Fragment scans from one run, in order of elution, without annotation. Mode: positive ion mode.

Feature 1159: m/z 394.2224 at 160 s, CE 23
[
98.9694,497
202.0891,999
225.1121,662
228.9702,732
]

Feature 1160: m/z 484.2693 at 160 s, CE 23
[
87.9239,467
106.0389,446
199.0169,471
202.0891,794
484.2736,999
]

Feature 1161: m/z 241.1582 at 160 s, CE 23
[
55.0722,329
78.9207,308
228.9669,441
241.1591,999
]

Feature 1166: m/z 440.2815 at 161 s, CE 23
[
86.0390,195
228.9625,572
266.8611,183
311.1290,999
]

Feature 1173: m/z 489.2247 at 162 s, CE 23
[
87.9332,62
155.9926,67
202.0890,98
228.9656,86
297.1514,60
298.6886,80
356.0551,59
400.9836,90
418.9931,61
424.6704,62
445.8033,62
479.0080,59
489.2226,999
]

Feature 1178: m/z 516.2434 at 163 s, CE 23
[
119.8738,13
228.9591,19
228.9709,21
229.0118,13
346.8501,12
359.2096,13
394.9039,12
435.7382,14
516.2429,999
]

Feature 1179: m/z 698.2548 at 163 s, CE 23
[
80.9480,934
101.1357,591
187.7889,506
189.0922,581
219.8298,616
228.9694,999
389.0842,593
428.8580,619
]

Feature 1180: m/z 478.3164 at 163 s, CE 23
[
61.9155,801
80.9480,999
140.0040,793
174.1522,876
248.2252,956
345.1050,938
]

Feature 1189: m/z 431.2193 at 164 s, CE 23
[
231.7639,84
361.0271,220
404.1552,82
431.2187,999
]

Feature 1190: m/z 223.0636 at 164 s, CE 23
[
62.0330,91
67.0309,75
128.1384,95
145.0645,128
207.0328,128
223.0635,999
]

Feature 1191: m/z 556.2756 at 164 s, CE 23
[
80.9481,880
99.9664,943
306.8882,877
351.2434,792
498.1034,999
537.8016,806
]

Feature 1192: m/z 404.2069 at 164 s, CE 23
[
53.9190,999
89.0399,805
228.9653,802
312.3904,724
]

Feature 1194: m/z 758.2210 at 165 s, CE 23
[
80.9479,135
88.8940,56
149.0451,87
167.0559,70
202.0069,57
202.0889,99
221.0842,138
225.0437,133
239.0953,247
270.7296,61
281.0504,464
295.1029,159
299.0615,999
341.0177,160
355.0700,490
359.0286,417
415.0359,478
429.0885,696
503.1069,622
600.4273,63
]

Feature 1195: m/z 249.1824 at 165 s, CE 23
[
53.9132,17
92.0780,17
202.0657,29
228.9612,21
228.9745,22
230.1079,19
249.1828,999
]

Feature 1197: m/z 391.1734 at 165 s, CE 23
[
64.0005,289
81.0406,320
175.0744,276
202.0656,455
228.9627,999
364.6665,289
]

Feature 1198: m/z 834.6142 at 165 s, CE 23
[
96.9217,282
122.9291,245
161.1179,256
202.0889,468
248.9395,255
299.0616,321
355.0700,999
356.0716,537
357.0676,921
370.0373,246
]

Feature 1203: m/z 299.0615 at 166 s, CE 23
[
149.8400,510
202.0890,999
225.1274,982
228.0114,553
228.9627,824
]

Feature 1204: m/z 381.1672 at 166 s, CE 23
[
92.9093,100
228.9675,129
381.1691,999
]

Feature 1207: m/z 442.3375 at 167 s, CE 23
[
50.9830,978
51.0234,911
127.1038,924
260.0333,842
267.9168,876
271.7973,999
401.3413,852
]

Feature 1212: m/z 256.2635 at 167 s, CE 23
[
256.2632,999
]

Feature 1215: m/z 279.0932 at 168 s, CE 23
[
69.0389,53
80.9478,75
85.1136,54
155.0498,51
228.9621,57
279.0929,999
]

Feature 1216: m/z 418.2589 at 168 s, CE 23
[
94.0002,624
118.8430,674
202.0890,999
215.0907,553
372.1008,622
385.1165,647
]

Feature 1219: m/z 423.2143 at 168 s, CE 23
[
78.0739,59
228.9640,90
353.3412,73
423.2145,999
]

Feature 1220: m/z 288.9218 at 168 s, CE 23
[
59.0909,457
65.0015,483
65.0509,451
121.8537,428
202.0890,903
228.9576,855
228.9724,999
258.7167,456
]

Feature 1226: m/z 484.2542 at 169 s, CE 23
[
61.0785,689
177.9639,860
228.9629,999
]

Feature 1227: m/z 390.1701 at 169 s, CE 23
[
79.1041,600
96.0308,603
112.0196,543
153.0065,585
262.8986,585
268.0959,999
]

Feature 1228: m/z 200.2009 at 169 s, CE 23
[
88.0758,6
200.2008,999
]

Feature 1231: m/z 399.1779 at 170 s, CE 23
[
60.9423,27
328.9978,33
396.8840,29
399.1772,999
]

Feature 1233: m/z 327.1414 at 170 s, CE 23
[
63.9206,30
95.9371,31
101.1102,29
138.9270,26
150.9817,28
167.9510,29
178.8705,27
228.9668,50
233.7866,29
327.1414,999
]

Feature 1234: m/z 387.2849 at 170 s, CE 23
[
90.9122,158
202.0774,999
203.0816,170
204.0826,165
287.0921,187
]

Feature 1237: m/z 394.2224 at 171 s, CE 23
[
51.9236,143
97.9865,155
202.0776,999
203.0813,141
228.9581,242
228.9708,334
297.6814,175
]

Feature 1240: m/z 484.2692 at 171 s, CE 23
[
63.8848,146
86.9987,145
88.9009,140
112.9171,159
117.8623,148
202.0775,999
263.9271,166
283.2939,128
484.2763,480
]

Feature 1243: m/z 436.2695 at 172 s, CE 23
[
64.0774,239
68.0485,238
202.0776,999
235.0440,264
342.8862,225
373.9323,215
378.1739,192
]

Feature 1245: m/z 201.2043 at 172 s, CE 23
[
63.9710,13
112.8786,13
153.8680,13
201.2044,999
]

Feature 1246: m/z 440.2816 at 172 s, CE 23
[
63.0449,154
116.0998,175
128.0302,201
151.8150,164
165.0330,263
202.0780,999
203.0819,168
311.1299,465
373.9217,198
386.3886,158
]

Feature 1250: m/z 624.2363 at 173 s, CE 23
[
135.1279,140
138.1347,147
202.0778,999
483.9113,159
]

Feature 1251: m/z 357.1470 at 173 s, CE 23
[
54.9303,59
73.0467,66
99.8980,61
121.0556,60
202.0776,350
228.9650,65
287.0070,117
357.1469,999
]

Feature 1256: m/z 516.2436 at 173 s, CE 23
[
65.8855,12
228.9651,27
327.7473,12
339.9518,14
400.3248,12
516.2429,999
]

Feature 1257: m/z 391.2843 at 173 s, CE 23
[
55.0594,999
98.9278,837
107.1161,818
211.9738,776
293.7012,877
349.9938,807
380.9955,961
]

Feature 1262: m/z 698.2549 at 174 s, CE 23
[
80.9479,999
169.2112,501
189.9499,607
194.1460,527
228.9672,541
295.1026,790
369.1218,629
380.0164,580
514.0673,516
538.0314,685
]

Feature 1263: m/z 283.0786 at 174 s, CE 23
[
107.9261,50
116.0657,50
228.9618,72
283.0787,999
]

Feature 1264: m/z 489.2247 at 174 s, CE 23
[
105.8903,74
114.9147,67
228.9683,72
367.8483,79
413.2901,80
470.4812,70
489.2245,999
]

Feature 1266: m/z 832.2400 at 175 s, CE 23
[
165.1378,94
221.0850,134
228.9656,230
239.0952,160
281.0510,101
299.0619,439
350.6902,102
355.0699,999
415.0379,262
429.0883,203
503.1071,101
632.1402,105
]

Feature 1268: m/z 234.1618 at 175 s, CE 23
[
60.0007,80
72.0837,67
163.1480,71
166.0631,69
181.1589,85
198.1855,125
202.0657,142
228.9653,135
231.8265,74
234.1621,999
]

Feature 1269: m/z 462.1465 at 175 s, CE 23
[
91.0517,814
191.8607,999
193.1654,842
418.6974,989
]

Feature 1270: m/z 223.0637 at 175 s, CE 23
[
54.0594,99
69.8865,100
108.0214,110
132.9175,117
189.2122,100
223.0636,999
]

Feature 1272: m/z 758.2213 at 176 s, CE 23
[
80.9479,104
118.8527,57
149.0451,120
167.0555,71
202.0889,92
221.0845,126
225.0436,86
236.1741,50
239.0952,164
281.0508,300
295.1041,58
295.9612,66
299.0616,999
314.7406,52
341.0186,100
355.0699,419
359.0290,302
415.0359,392
429.0886,473
503.1074,569
570.1143,50
682.7242,54
723.9116,53
758.2155,88
]

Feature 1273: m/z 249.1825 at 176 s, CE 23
[
67.1008,41
228.9624,46
249.1832,999
]

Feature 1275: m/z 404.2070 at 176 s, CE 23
[
136.1296,625
202.0891,999
228.9632,794
278.2433,538
]

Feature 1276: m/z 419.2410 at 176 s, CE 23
[
217.9196,74
343.6997,74
363.1724,93
419.2401,999
]

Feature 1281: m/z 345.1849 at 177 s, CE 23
[
83.9520,714
228.9683,999
246.8710,679
339.4212,660
]

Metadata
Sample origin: Homo sapiens
Mass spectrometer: Thermo Orbitrap Exploris 240
Time: 24 hours post infection
Treatment: HCMV infection (TB40/E-GFP)
Material: cultured fibroblast cells
Strain: HFF-hTERT fibroblasts
Sample: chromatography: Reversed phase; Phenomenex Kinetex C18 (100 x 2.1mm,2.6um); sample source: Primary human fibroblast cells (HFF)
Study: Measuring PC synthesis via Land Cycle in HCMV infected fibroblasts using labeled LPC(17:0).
